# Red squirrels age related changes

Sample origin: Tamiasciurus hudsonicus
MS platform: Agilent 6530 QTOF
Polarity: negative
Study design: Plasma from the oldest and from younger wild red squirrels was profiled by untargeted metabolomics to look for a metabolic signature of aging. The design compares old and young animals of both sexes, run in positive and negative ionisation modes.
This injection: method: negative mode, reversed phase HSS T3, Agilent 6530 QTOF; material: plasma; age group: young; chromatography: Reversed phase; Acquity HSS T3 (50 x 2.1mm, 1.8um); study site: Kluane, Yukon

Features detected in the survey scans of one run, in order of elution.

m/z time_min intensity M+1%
257.030 0.93 5.9e3 -
154.918 0.93 2.6e3 -
356.982 0.93 2.0e3 -
213.003 0.93 1.6e3 -
226.958 0.93 2.9e3 -
335.005 0.93 2.6e3 -
187.103 0.93 2.2e3 -
148.043 0.94 1.1e4 -
157.014 0.94 1.0e4 -
244.057 0.94 3.9e3 -
159.029 0.94 3.8e3 -
283.051 0.94 3.5e3 -
264.967 0.94 2.7e3 -
284.972 0.94 1.9e3 -
282.053 0.94 1.7e3 -
281.045 0.95 1.2e4 -
190.048 0.95 7.4e3 -
71.014 0.95 6.5e3 -
158.045 0.95 2.7e3 -
295.067 0.95 2.4e3 -
218.046 0.95 2.2e3 -
181.069 0.95 2.1e3 -
439.097 0.95 1.9e3 -
289.068 0.95 1.8e3 -
174.959 0.95 1.7e3 -
136.991 0.96 1.1e4 -
227.018 0.96 6.8e3 -
288.935 0.96 4.0e3 -
231.093 0.96 2.2e3 -
160.061 0.97 1.1e4 -
280.047 0.97 2.7e3 -
127.039 0.97 2.5e3 -
245.062 0.97 2.4e3 -
241.049 0.97 2.0e3 -
295.985 0.97 2.0e3 -
313.052 0.98 7.5e3 -
333.093 0.98 6.3e3 -
238.031 0.98 4.8e3 -
396.049 0.98 3.0e3 -
383.119 0.98 2.9e3 -
350.040 0.98 2.4e3 -
131.036 0.98 2.2e3 -
271.091 0.98 1.7e3 -
135.135 0.98 1.6e3 -
174.040 1.00 1.0e4 -
186.044 1.00 6.4e3 -
292.081 1.00 4.6e3 -
404.094 1.00 2.1e3 -
444.995 1.00 1.8e3 -
432.024 1.00 1.6e3 -
126.998 1.01 8.0e3 -
130.051 1.01 7.6e3 -
335.050 1.01 4.7e3 20
259.005 1.01 4.5e3 -
416.058 1.01 3.5e3 -
403.010 1.02 2.2e3 -
383.000 1.02 1.8e3 -
357.101 1.02 1.8e3 -
394.073 1.02 1.7e3 -
381.029 1.03 7.4e3 -
506.953 1.03 2.3e3 -
448.992 1.03 9.5e3 15
359.048 1.03 7.0e3 22
264.985 1.03 2.1e3 -
684.983 1.03 2.0e3 -
595.036 1.03 1.9e3 -
250.975 1.04 8.7e3 -
213.001 1.04 6.0e3 -
663.002 1.04 5.4e3 23
738.988 1.04 3.7e3 26
442.980 1.04 2.3e3 -
150.932 1.04 2.0e3 -
524.978 1.05 1.1e4 17
288.987 1.05 1.0e4 -
855.027 1.05 7.8e3 26
877.010 1.05 4.7e3 28
421.000 1.05 4.5e3 -
760.969 1.05 4.1e3 26
635.008 1.05 3.5e3 -
435.958 1.05 3.0e3 -
833.046 1.05 2.5e3 33
656.991 1.05 2.1e3 -
871.000 1.05 1.9e3 -
546.960 1.06 4.0e3 20
129.019 1.07 7.9e3 -
387.017 1.07 3.6e3 -
249.981 1.07 2.1e3 -
174.014 1.07 1.8e3 -
272.958 1.08 3.8e3 -
270.960 1.08 1.1e4 -
353.009 1.08 6.9e3 -
236.969 1.09 7.2e3 -
176.975 1.09 5.8e3 -
99.009 1.09 3.8e3 -
314.988 1.09 2.8e3 -
229.033 1.10 9.8e3 -
185.007 1.10 4.4e3 -
196.960 1.10 2.6e3 -
300.994 1.10 2.5e3 -
342.056 1.10 1.9e3 -
